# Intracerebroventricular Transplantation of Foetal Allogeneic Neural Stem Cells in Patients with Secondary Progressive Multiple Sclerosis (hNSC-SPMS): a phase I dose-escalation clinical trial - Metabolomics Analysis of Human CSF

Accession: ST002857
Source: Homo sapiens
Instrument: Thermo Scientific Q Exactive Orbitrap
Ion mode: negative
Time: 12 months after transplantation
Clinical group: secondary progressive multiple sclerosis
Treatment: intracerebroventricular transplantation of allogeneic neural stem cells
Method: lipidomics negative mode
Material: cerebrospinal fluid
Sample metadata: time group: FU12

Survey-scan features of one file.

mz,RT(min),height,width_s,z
761.391,4.48,1.6e4,44,1
615.297,4.48,9.2e3,9,-
731.013,4.48,9.2e3,3,-
195.933,4.49,3.1e4,37,-
403.001,4.49,1.8e4,31,-
282.252,4.49,1.1e4,21,-
191.983,4.49,1.1e4,27,-
301.024,4.49,9.4e3,3,-
231.143,4.49,9.2e3,14,-
245.984,4.49,6.6e3,2,-
222.952,4.50,2.1e4,48,-
574.110,4.50,1.1e4,17,-
200.173,4.50,1.1e4,31,-
596.122,4.50,8.2e3,4,-
146.866,4.50,7.9e3,3,-
387.027,4.50,4.4e4,33,-
288.996,4.50,2.3e4,32,-
279.164,4.50,1.2e4,12,-
159.905,4.50,9.2e3,25,-
164.071,4.50,7.9e3,3,-
664.984,4.50,7.4e3,5,-
473.219,4.51,1.0e4,16,-
582.981,4.51,9.3e3,10,-
490.254,4.51,8.7e3,18,-
218.876,4.52,8.1e3,8,-
146.081,4.52,6.9e3,3,-
339.200,4.53,4.6e4,67,-
594.375,4.53,1.2e4,10,-
236.977,4.53,1.1e4,11,-
519.104,4.53,1.0e4,13,-
357.014,4.53,9.2e3,7,-
524.081,4.53,9.1e3,5,-
300.044,4.53,8.8e3,8,-
377.986,4.53,8.1e3,3,-
453.169,4.53,4.4e4,53,-
312.173,4.53,1.9e4,65,-
376.185,4.53,1.9e4,40,-
647.130,4.53,1.5e4,28,-
306.201,4.53,9.7e3,9,-
743.381,4.53,7.9e3,6,-
421.187,4.54,8.8e4,70,-
524.112,4.54,2.0e4,27,-
572.112,4.54,1.7e4,29,-
501.088,4.54,1.4e4,84,-
438.177,4.54,1.4e4,32,-
391.306,4.54,1.3e4,47,-
803.438,4.54,9.4e3,3,-
192.114,4.54,8.7e3,7,-
239.202,4.54,8.5e3,12,-
489.250,4.55,2.8e4,28,-
535.410,4.55,1.5e4,9,-
418.196,4.55,1.4e4,43,-
309.175,4.55,1.4e4,42,-
209.085,4.55,1.2e4,59,-
454.209,4.55,1.1e4,16,-
702.337,4.55,1.1e4,29,-
200.129,4.55,8.0e3,4,-
135.044,4.55,7.3e3,5,-
479.256,4.56,1.4e4,48,-
290.969,4.56,1.0e4,16,-
468.289,4.56,9.0e3,4,-
207.139,4.56,8.9e3,6,-
277.185,4.56,9.8e4,64,-
526.253,4.56,6.0e4,61,-
236.985,4.56,1.1e4,27,-
359.150,4.56,1.0e4,27,-
199.097,4.56,8.9e3,12,-
330.292,4.56,8.4e3,13,-
214.108,4.56,8.1e3,4,-
171.066,4.57,8.9e3,11,-
203.059,4.57,8.2e3,3,-
367.358,4.57,7.8e3,3,-
228.111,4.57,7.7e3,7,-
199.108,4.57,6.8e3,4,-
519.297,4.58,1.7e4,41,-
618.485,4.58,8.7e3,5,-
350.948,4.58,8.2e3,6,-
194.082,4.58,7.2e3,2,-
301.145,4.58,6.5e4,74,-
195.969,4.58,1.1e4,14,-
236.977,4.58,7.8e3,8,-
146.866,4.58,7.3e3,8,-
145.086,4.58,6.7e3,3,-
137.027,4.59,1.5e4,54,-
429.124,4.59,1.0e4,16,-
179.071,4.59,9.3e3,15,-
126.055,4.59,8.0e3,17,-
283.228,4.59,7.4e3,8,-
288.031,4.60,6.9e4,61,-
701.334,4.60,2.2e4,28,-
425.277,4.60,1.1e4,31,-
385.173,4.60,9.8e3,7,-
263.950,4.61,3.7e4,30,-
503.202,4.61,1.5e4,30,-
208.109,4.61,1.1e4,15,-
284.162,4.61,9.3e3,5,-
215.129,4.61,8.6e3,5,-
210.124,4.61,8.2e3,10,-
278.188,4.61,1.8e4,61,-
273.979,4.61,1.8e4,52,-
241.119,4.61,9.4e3,17,-
567.297,4.62,1.6e4,32,-
485.004,4.62,1.5e4,25,-
320.998,4.62,1.1e4,25,-
243.180,4.62,9.0e3,21,-
305.023,4.63,5.6e4,36,-
224.032,4.63,5.4e4,92,-
567.006,4.63,1.7e4,28,-
535.404,4.63,1.0e4,5,-
159.102,4.63,8.7e3,4,-
196.097,4.63,7.9e3,7,-
615.297,4.63,7.9e3,4,-
225.186,4.63,7.7e3,4,-
128.034,4.63,6.4e3,3,-
205.090,4.64,1.5e4,42,-
250.156,4.64,7.9e3,5,-
215.093,4.64,7.2e3,7,-
388.177,4.64,8.3e3,8,-
501.205,4.65,3.5e4,41,-
454.172,4.65,1.3e4,41,-
695.300,4.65,9.1e3,11,-
142.050,4.65,7.7e3,6,-
279.233,4.65,7.6e3,2,-
512.238,4.66,1.0e4,5,-
145.086,4.66,7.9e3,3,-
187.108,4.66,7.3e3,4,-
207.139,4.66,8.4e3,5,-
206.974,4.67,3.3e4,32,-
227.973,4.67,8.8e3,17,-
306.201,4.68,9.6e3,5,-
168.913,4.69,1.8e4,30,-
179.955,4.69,3.3e4,43,-
178.942,4.69,2.5e4,34,-
152.936,4.69,2.1e4,36,-
181.952,4.69,1.8e4,32,-
192.994,4.69,1.6e4,50,-
279.040,4.69,1.5e4,37,-
245.895,4.69,1.2e4,25,-
170.910,4.69,1.1e4,27,-
322.952,4.69,9.2e3,2,-
331.996,4.69,9.0e3,3,-
180.939,4.69,8.0e3,3,-
176.980,4.70,1.0e5,30,1
192.958,4.70,1.0e5,33,-
219.977,4.70,7.1e4,29,-
204.000,4.70,7.1e4,29,-
194.955,4.70,3.0e4,29,-
361.990,4.70,2.6e4,3,-
320.955,4.70,2.5e4,3,-
330.984,4.70,2.4e4,3,-
162.965,4.70,2.2e4,32,-
336.968,4.70,1.8e4,3,-
347.974,4.70,1.6e4,4,-
304.978,4.70,1.2e4,6,-
205.997,4.70,1.1e4,25,-
218.876,4.70,8.4e3,2,-
345.000,4.71,7.9e4,3,1
329.022,4.71,6.6e4,3,1
374.993,4.71,6.6e4,3,-
220.996,4.71,5.3e4,4,-
334.971,4.71,3.5e4,5,-
360.977,4.71,2.5e4,3,-
394.982,4.71,2.5e4,3,-
174.992,4.71,2.1e4,4,-
315.006,4.71,2.1e4,3,-
364.989,4.71,1.9e4,2,-
320.990,4.71,1.7e4,3,-
171.014,4.71,1.4e4,45,-
350.948,4.71,1.3e4,2,-
306.975,4.71,8.8e3,2,-
222.977,4.71,4.2e4,4,-
157.035,4.71,3.8e4,5,-
379.004,4.71,3.7e4,3,1
194.981,4.71,3.0e4,4,-
441.018,4.71,2.6e4,3,-
212.948,4.71,1.7e4,3,-
427.003,4.71,1.6e4,2,-
258.984,4.71,1.5e4,2,-
501.027,4.71,1.5e4,2,-
341.110,4.71,1.5e4,4,-
247.014,4.71,1.4e4,39,-
286.001,4.71,1.3e4,29,-
378.984,4.71,1.2e4,2,-
377.986,4.71,1.2e4,5,-
279.076,4.71,1.1e4,2,-
317.004,4.71,1.0e4,2,-
214.945,4.71,8.0e3,2,-
232.998,4.71,7.5e3,2,-
299.007,4.72,8.3e4,3,-
269.013,4.72,5.5e4,3,-
238.990,4.72,5.0e4,3,-
237.992,4.72,4.4e4,3,-
303.023,4.72,3.6e4,3,-
318.994,4.72,3.1e4,4,-
284.991,4.72,2.7e4,3,-
254.949,4.72,2.7e4,3,-
376.988,4.72,2.5e4,3,-
243.953,4.72,2.2e4,8,-
351.017,4.72,2.1e4,3,-
425.041,4.72,2.0e4,3,-
